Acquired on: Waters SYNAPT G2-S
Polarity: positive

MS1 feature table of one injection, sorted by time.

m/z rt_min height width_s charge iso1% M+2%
339.092 1.10 8.2e2 20 - - -
269.160 1.10 7.4e2 20 - - -
274.164 1.10 7.0e2 20 - - -
186.149 1.10 5.7e2 15 - - -
193.930 1.10 4.4e2 28 - - -
121.065 1.18 2.2e3 13 - - -
169.097 1.18 2.1e3 16 - - -
169.048 1.18 2.1e3 12 - - -
253.116 1.18 2.0e3 20 - - -
222.037 1.18 1.9e3 16 - - -
229.031 1.18 1.6e3 40 - - -
267.078 1.18 1.4e3 20 - - -
182.044 1.18 1.2e3 15 - - -
208.063 1.18 9.3e2 20 - - -
139.040 1.18 3.4e2 16 - - -
185.092 1.23 2.2e3 21 - - -
300.051 1.23 1.4e3 25 - - -
177.957 1.23 4.5e2 48 - - -
115.966 1.23 3.4e2 23 - - -
151.061 1.31 1.4e3 20 - - -
237.086 1.31 1.2e3 21 - - -
165.016 1.31 1.0e3 21 - - -
196.057 1.31 9.7e2 20 - - -
110.009 1.31 4.4e2 28 - - -
196.964 1.31 3.8e2 16 - - -
199.058 1.37 1.8e3 20 - - -
189.043 1.37 1.7e3 12 - - -
381.017 1.37 8.3e2 16 - - -
143.001 1.37 6.5e2 36 - - -
169.017 1.37 6.2e2 23 - - -
140.082 1.45 1.7e3 16 - - -
244.061 1.45 1.7e3 45 - - -
194.960 1.45 1.5e3 28 - - -
157.014 1.45 1.4e3 28 - - -
332.094 1.45 4.7e2 20 - - -
195.912 1.51 1.5e3 25 - - -
190.933 1.51 1.3e3 32 - - -
250.959 1.51 1.2e3 23 - - -
268.910 1.51 9.0e2 28 - - -
164.986 1.51 7.3e2 35 - - -
112.956 1.51 7.2e2 36 - - -
130.966 1.51 6.3e2 28 - - -
191.940 1.51 6.1e2 33 - - -
159.957 1.51 5.7e2 33 - - -
158.961 1.51 3.7e2 20 - - -
229.068 1.57 1.2e3 20 - - -
136.049 1.57 9.3e2 25 - - -
413.265 1.57 8.5e2 43 - - -
144.992 1.57 6.0e2 48 - - -
377.141 1.57 5.9e2 28 - - -
151.922 1.57 5.8e2 33 - - -
126.971 1.57 5.4e2 36 - - -
242.046 1.65 1.7e3 15 - - -
297.057 1.65 1.4e3 15 - - -
191.081 1.78 1.7e3 29 - - -
168.102 1.78 1.6e3 22 - - -
241.118 1.84 2.2e3 25 - - -
297.093 1.84 2.0e3 21 - - -
412.124 1.84 1.9e3 29 - - -
125.071 1.84 1.7e3 24 - - -
193.098 1.84 1.7e3 25 - - -
154.086 1.93 2.2e3 37 - - -
294.134 1.93 2.1e3 29 - - -
139.039 1.93 1.9e3 37 - - -
331.096 1.93 1.8e3 29 - - -
438.139 1.93 1.7e3 33 - - -
246.112 1.99 2.2e3 25 - - -
246.075 1.99 2.2e3 33 - - -
183.065 1.99 2.2e3 21 - - -
264.123 1.99 2.2e3 29 - - -
236.128 1.99 2.1e3 21 - - -
351.108 1.99 2.0e3 21 - - -
169.050 1.99 1.9e3 32 - - -
216.102 1.99 1.9e3 46 - - -
443.151 1.99 1.8e3 34 - - -
398.146 1.99 1.7e3 21 - - -
189.102 1.99 1.7e3 29 - - -
209.043 1.99 1.7e3 69 - - -
268.118 1.99 1.4e3 66 - - -
123.081 2.05 2.2e3 45 - - -
452.155 2.05 2.2e3 17 - - -
394.112 2.05 2.1e3 21 - - -
304.118 2.05 2.1e3 29 - - -
411.127 2.05 2.0e3 34 - - -
450.137 2.05 2.0e3 33 - - -
208.133 2.05 1.8e3 24 - - -
290.102 2.05 1.6e3 41 - - -
465.136 2.05 1.5e3 29 - - -
248.128 2.05 1.4e3 33 - - -
211.095 2.13 2.1e3 36 - - -
421.109 2.13 1.8e3 46 - - -
453.135 2.13 1.4e3 46 - - -
233.080 2.19 2.2e3 49 - - -
183.101 2.19 1.7e3 37 - - -
415.154 2.19 1.7e3 32 - - -
323.110 2.19 1.5e3 29 - - -
406.114 2.19 1.3e3 24 - - -
479.114 2.19 1.2e3 29 - - -
186.055 2.27 2.1e3 38 - - -
288.124 2.27 1.1e3 17 - - -
